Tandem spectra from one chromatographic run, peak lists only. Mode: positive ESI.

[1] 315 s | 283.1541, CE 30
    90.0748:81
    93.8662:94
    104.9916:96
    109.0641:85
    113.0597:91
    160.9455:76
    283.1504:100

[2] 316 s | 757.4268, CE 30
    162.0140:6
    179.8571:5
    184.0733:100
    185.0772:10

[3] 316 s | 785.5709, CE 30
    86.0966:5
    88.1123:2
    125.0009:3
    184.0731:100
    185.0779:12
    326.7760:2
    337.2545:5
    462.2687:14

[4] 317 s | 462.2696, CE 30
    59.0604:30
    88.1120:100
    155.0187:22
    287.3111:24

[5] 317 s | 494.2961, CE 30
    54.0476:50
    97.0650:59
    102.1269:61
    106.0874:43
    123.1166:100
    143.1083:46
    295.7249:54

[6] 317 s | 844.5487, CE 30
    124.9995:2
    184.0732:100
    185.0761:3
    661.4810:3
    844.5439:2

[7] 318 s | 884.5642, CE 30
    124.9998:2
    184.0731:100
    185.0779:1
    257.2373:1
    569.8066:1
    723.6057:1
    764.0256:1
    766.5077:2
    884.5662:1

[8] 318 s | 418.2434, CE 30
    81.8292:31
    83.0497:38
    85.9907:33
    88.1120:100
    92.3171:28
    102.2564:30
    103.6273:32

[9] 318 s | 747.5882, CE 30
    97.1208:5
    123.1167:8
    184.0732:100
    202.1077:5
    331.7307:4
    337.2542:12
    412.2863:19
    524.5114:4
    606.4859:9

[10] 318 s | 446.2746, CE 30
    51.2946:22
    53.0249:22
    64.3965:24
    70.3199:21
    88.1120:100
    97.8243:24
    156.5354:23
    211.0040:24
    244.3936:24

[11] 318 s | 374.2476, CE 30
    88.1119:16
    93.0691:8
    99.0901:7
    271.7360:8
    374.2474:100

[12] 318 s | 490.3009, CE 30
    88.1119:100
    97.1013:31
    100.1121:66
    123.0804:49
    189.1301:32
    242.2703:30
    292.8748:36

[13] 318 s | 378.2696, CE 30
    59.0486:36
    67.9381:37
    69.0698:34
    74.0963:35
    83.0495:37
    88.1115:44
    97.0649:100
    99.0441:85
    111.0804:44
    123.0803:41
    152.8183:35
    213.8550:38
    227.7388:49
    326.1868:35
    374.8501:35

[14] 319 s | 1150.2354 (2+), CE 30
    166.1582:11
    184.1692:28
    185.1738:4
    202.1072:12
    216.1228:26
    284.1855:6
    285.1811:13
    298.2015:13
    324.2151:3
    367.2582:5
    385.2710:7
    485.2859:5
    499.3005:9
    567.3680:4
    568.3612:7
    581.3836:5
    608.8961:4
    668.4521:4
    759.4941:4
    782.4813:5
    851.5442:4
    858.0525:4
    901.0807:6
    942.6197:7
    943.1177:4
    999.6470:8
    1043.1931:4
    1150.2400:100
    1435.9258:5
    1718.0797:4
    1719.0881:7
    2001.2433:3
    2002.2952:6
    2003.2672:4
    2115.2722:4
    2116.2668:6

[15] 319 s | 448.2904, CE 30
    57.7599:18
    63.8322:19
    83.6784:16
    88.1119:100
    89.7187:15
    96.7578:18
    106.7484:17
    119.3560:19
    119.6547:17
    134.2121:16

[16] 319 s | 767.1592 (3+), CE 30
    166.1599:5
    184.0733:100
    184.1685:12
    185.0764:4
    202.1075:12
    216.1225:26
    284.1853:6
    284.6838:5
    285.1821:9
    298.2014:5
    325.7239:6
    334.7279:5
    367.2582:4
    375.7692:6
    385.2723:5
    426.2737:5
    432.7832:4
    476.3150:11
    476.8194:5
    485.2879:7
    517.3533:7
    533.3331:4
    567.3621:5
    568.3583:5
    666.4155:5
    666.7650:8
    695.4487:5
    695.7883:7
    733.7994:5
    767.1592:76
    868.5423:5
    1001.1428:6
    1058.1655:4
    1151.7384:4
    1152.7338:4
    1265.7819:4

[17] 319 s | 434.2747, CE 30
    62.9408:29
    88.1121:100
    99.0440:34
    113.0597:35
    149.0224:34
    292.9133:33
    316.0373:38
    357.2989:37

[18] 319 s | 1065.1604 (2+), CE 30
    159.0647:8
    166.1589:28
    202.1072:28
    216.1227:100
    284.1857:9
    285.1823:23
    298.2017:34
    391.7448:11
    485.2865:16
    499.3027:30
    500.3031:10
    533.3332:7
    567.3666:7
    574.3762:9
    581.3767:13
    650.4393:8
    674.9244:16
    675.4321:8
    699.4045:7
    769.4777:7
    782.4827:18
    816.5134:8
    817.0154:12
    851.5411:8
    858.0468:11
    958.1005:12
    958.6056:16
    1051.6370:7
    1065.1731:70
    1066.6638:9
    1265.7590:8
    1266.7626:7
    1548.9338:14
    1549.9406:8
    1832.0990:15
    1833.1078:12

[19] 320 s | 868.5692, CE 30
    125.0005:3
    184.0730:100
    185.0765:4
    685.4805:6
    703.6315:2
    809.4738:3
    868.5659:5

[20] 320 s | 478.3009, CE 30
    53.3887:3
    59.0605:4
    88.1119:100
    98.2282:3
    101.0592:4

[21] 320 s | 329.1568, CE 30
    121.8373:55
    154.1744:54
    183.0623:100
    255.1221:85

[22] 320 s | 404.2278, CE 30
    59.0601:59
    88.1121:100
    169.0867:31
    389.1660:31

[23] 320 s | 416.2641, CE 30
    59.0599:42
    61.0812:27
    88.1119:100
    102.1274:54
    119.0857:36
    132.1017:73
    151.1476:36
    203.8912:32
    258.9994:34
    311.2959:40
    377.8555:34

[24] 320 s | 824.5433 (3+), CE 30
    184.0732:100
    184.1694:4
    185.0762:4
    202.1067:2
    285.1826:2
    326.2218:1
    476.3188:1
    476.8199:1
    618.4050:1
    618.9119:1
    723.4761:4
    723.8173:2
    790.5255:2
    806.5583:2
    824.5458:8

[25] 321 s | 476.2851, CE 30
    59.0604:81
    88.1123:100
    115.0748:54
    130.0412:52

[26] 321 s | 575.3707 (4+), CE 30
    190.5337:19
    202.1081:30
    203.0320:20
    216.1234:46
    220.8092:18
    284.6837:31
    285.1861:29
    334.7297:28
    354.6165:21
    391.7434:25
    430.7991:22
    485.2863:23
    522.0943:45
    575.3747:100
    664.2322:23
    1338.0251:21
    1787.7371:27

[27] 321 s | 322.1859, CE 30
    57.0339:100
    105.0434:100

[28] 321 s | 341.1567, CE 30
    65.6351:37
    87.1887:34
    112.6687:39
    164.3367:36
    216.3116:38
    323.7658:39
    341.1579:100

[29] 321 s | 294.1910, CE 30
    62.7889:74
    66.4509:81
    72.6744:81
    108.4627:73
    109.5620:78
    123.0825:100

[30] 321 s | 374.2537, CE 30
    53.2786:50
    58.8384:42
    61.4558:48
    65.4614:44
    85.7893:47
    88.1118:100
    127.7461:49
    320.9350:45
    374.2485:89

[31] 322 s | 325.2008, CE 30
    59.0421:64
    64.7201:61
    116.7960:58
    123.0810:100
    148.5729:53
    153.8271:60

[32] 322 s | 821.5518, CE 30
    86.0962:3
    124.9996:2
    184.0731:100
    185.0765:10
    821.5443:2

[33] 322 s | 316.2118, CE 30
    88.1120:91
    102.0914:100
    111.0439:63
    115.0022:46
    177.8159:45
    185.8773:51
    266.8505:44
    316.2089:69

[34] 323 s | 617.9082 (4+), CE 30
    184.0730:10
    184.1690:13
    202.1078:15
    273.7358:6
    284.6819:10
    285.1832:11
    325.7230:11
    334.7276:22
    335.2315:9
    367.2556:7
    375.7706:8
    476.3144:12
    476.8185:7
    485.2910:9
    506.6679:12
    506.9999:13
    507.3443:7
    507.6708:6
    542.6172:7
    601.0590:12
    617.9077:100
    718.9700:9
    859.5533:10
    868.5481:15
    1366.9257:7

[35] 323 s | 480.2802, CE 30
    88.1118:100
    89.1152:26
    196.7764:17
    403.4855:20
    445.2185:17

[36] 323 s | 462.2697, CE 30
    88.1119:100
    102.1273:65
    169.0863:52
    191.9214:39
    228.9947:39
    322.9176:39
    337.3452:44
    352.8781:45

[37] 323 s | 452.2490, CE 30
    66.3433:58
    68.6800:65
    133.0857:100

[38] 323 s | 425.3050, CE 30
    57.0695:14
    95.0859:13
    103.9436:14
    245.1539:20
    369.2439:31
    422.6624:15
    425.3061:100

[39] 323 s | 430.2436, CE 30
    50.9345:35
    54.6419:38
    66.0832:33
    87.7802:38
    88.1120:100
    102.2122:39
    217.3579:38

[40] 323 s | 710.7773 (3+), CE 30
    166.1584:9
    184.0733:41
    202.1068:40
    216.1224:100
    217.1268:9
    242.1379:8
    284.1871:13
    284.6834:12
    285.1836:17
    298.2020:15
    391.7445:15
    392.2459:14
    426.2730:11
    432.7823:11
    433.2850:15
    477.3065:6
    485.2877:20
    533.3319:16
    533.8328:18
    545.0085:9
    567.3658:10
    568.3698:8
    572.3740:8
    574.3779:7
    639.4034:16
    639.7376:19
    699.4032:14
    710.7772:63
    768.4609:14
    916.5668:17
    917.0676:23
    917.5641:15
    982.5862:14
    983.5889:8
    1493.2089:7
    1604.2006:7

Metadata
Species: Caenorhabditis elegans
Mass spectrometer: Thermo Orbitrap ID-X Tribrid
Genotype: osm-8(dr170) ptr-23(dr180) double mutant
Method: positive mode lipidomics, C18
Medium: NGM plates with OP50, 51 mM NaCl
Material: whole worms (day 1 adults)
Time: day 1 adult
Sample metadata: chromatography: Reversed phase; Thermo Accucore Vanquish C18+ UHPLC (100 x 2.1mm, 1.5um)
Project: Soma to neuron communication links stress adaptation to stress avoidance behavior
